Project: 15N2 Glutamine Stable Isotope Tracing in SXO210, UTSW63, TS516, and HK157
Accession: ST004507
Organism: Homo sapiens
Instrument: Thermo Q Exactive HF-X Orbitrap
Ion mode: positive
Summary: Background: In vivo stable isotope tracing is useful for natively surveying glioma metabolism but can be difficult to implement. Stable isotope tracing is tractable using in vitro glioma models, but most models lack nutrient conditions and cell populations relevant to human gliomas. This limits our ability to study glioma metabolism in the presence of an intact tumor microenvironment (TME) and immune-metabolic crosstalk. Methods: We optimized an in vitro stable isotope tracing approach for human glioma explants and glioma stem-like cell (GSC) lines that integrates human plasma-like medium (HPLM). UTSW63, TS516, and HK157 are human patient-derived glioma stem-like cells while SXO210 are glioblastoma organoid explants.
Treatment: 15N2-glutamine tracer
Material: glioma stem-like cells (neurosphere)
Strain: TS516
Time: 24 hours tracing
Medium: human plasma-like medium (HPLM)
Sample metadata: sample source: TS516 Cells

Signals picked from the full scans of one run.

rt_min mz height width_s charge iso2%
9.16 291.129 6.4e5 9 1 -
9.16 132.065 5.7e5 8 - -
9.16 235.092 5.7e5 8 - -
9.18 98.984 1.7e6 6 - -
9.18 283.018 1.2e6 8 1 -
9.18 450.017 7.7e5 13 - -
9.20 132.076 2.1e6 5 - -
9.20 263.087 2.0e6 10 1 -
9.21 118.086 2.3e6 16 - -
9.23 75.055 5.7e5 17 - -
9.27 142.948 8.7e5 20 - -
9.31 122.081 7.7e6 17 - -
9.41 231.062 3.5e6 13 1 -
9.45 122.081 7.0e6 5 - -
9.45 89.071 1.7e6 5 - -
9.45 75.055 6.1e5 176 - -
9.49 118.086 2.2e6 18 - -
9.51 122.081 8.4e6 9 - -
9.55 89.071 1.8e6 9 - -
9.55 97.028 7.6e5 6 1 -
9.57 293.097 6.9e5 8 1 -
9.58 315.079 8.5e6 11 1 1
9.58 405.008 1.8e6 9 - -
9.58 365.061 1.4e6 8 1 4
9.58 152.056 9.1e5 8 - -
9.58 406.004 6.7e5 9 - -
9.58 285.068 6.6e5 25 1 -
9.60 364.064 2.3e6 8 - -
9.64 90.091 2.3e6 7 - -
9.82 89.071 1.7e6 8 1 -
9.84 90.091 4.4e6 12 1 -
9.92 122.081 8.8e6 23 - -
9.92 89.071 2.0e6 9 - -
9.92 104.070 6.0e5 35 - -
9.94 118.086 2.5e6 35 - -
9.94 613.157 8.9e5 11 - -
9.94 250.050 7.6e5 26 - -
9.94 614.154 6.0e5 11 - -
9.98 508.001 1.9e6 12 - -
9.98 132.077 1.8e6 7 1 -
9.98 315.079 1.2e6 9 1 -
10.02 89.071 1.9e6 8 - -
10.15 144.927 8.1e5 41 - -
10.17 118.086 2.4e6 15 - -
10.19 132.077 1.8e6 5 - -
10.21 122.081 6.4e6 8 - -
10.27 128.953 7.0e5 42 - -
10.33 83.060 7.1e5 23 - -
10.35 122.081 8.5e6 17 - -
10.37 327.079 7.5e6 7 1 2
10.37 343.053 6.7e6 7 1 4
10.37 328.076 1.5e6 7 1 -
10.37 344.050 1.3e6 7 1 9
10.39 315.079 7.0e6 5 1 -
10.41 305.097 4.6e6 7 1 4
10.41 148.060 2.1e6 8 1 -
10.41 130.050 1.1e6 8 1 -
10.43 263.087 2.7e6 9 1 -
10.43 89.071 2.1e6 18 - -
10.43 160.060 1.5e6 8 1 -
10.43 84.044 9.2e5 9 1 -
10.43 306.094 9.1e5 7 1 105
10.45 293.097 3.2e7 8 1 1
10.45 212.095 6.3e6 8 1 2
10.45 158.912 1.1e6 9 - -
10.45 235.092 9.1e5 8 1 -
10.45 262.887 8.6e5 8 - -
10.45 132.065 6.8e5 8 - -
10.46 278.861 1.1e6 8 - -
10.48 142.938 2.0e6 9 - -
10.52 315.079 6.2e6 5 1 -
10.52 118.086 2.3e6 13 - -
10.56 122.081 7.3e6 14 - -
10.60 118.086 2.1e6 8 - -
10.68 128.953 8.4e5 134 - -
10.70 144.927 1.0e6 73 - -
10.82 122.081 7.3e6 7 - -
10.86 131.118 3.0e6 6 1 -
10.88 114.091 1.4e6 27 1 -
10.88 83.060 6.6e5 28 - -
10.90 131.118 3.4e6 13 1 -
10.90 89.071 2.0e6 5 - -
11.07 122.081 7.2e6 6 - -
11.11 89.071 2.0e6 6 - -
11.13 122.081 7.3e6 4 - -
11.15 89.071 2.2e6 12 - -
11.27 122.081 7.0e6 9 - -
11.27 203.150 8.9e5 18 - -
11.35 118.086 2.4e6 60 - -
11.42 83.060 6.7e5 5 - -
11.48 89.071 2.0e6 18 - -
11.50 189.159 5.8e5 16 1 -
11.54 122.081 7.3e6 14 - -
11.68 133.097 1.4e6 5 - -
11.72 122.081 7.2e6 7 - -
11.79 122.081 7.9e6 15 - -
11.79 133.097 3.1e6 16 - -
11.79 118.086 2.7e6 16 - -
11.81 116.070 2.7e6 6 1 -
11.89 116.070 2.6e6 13 - -
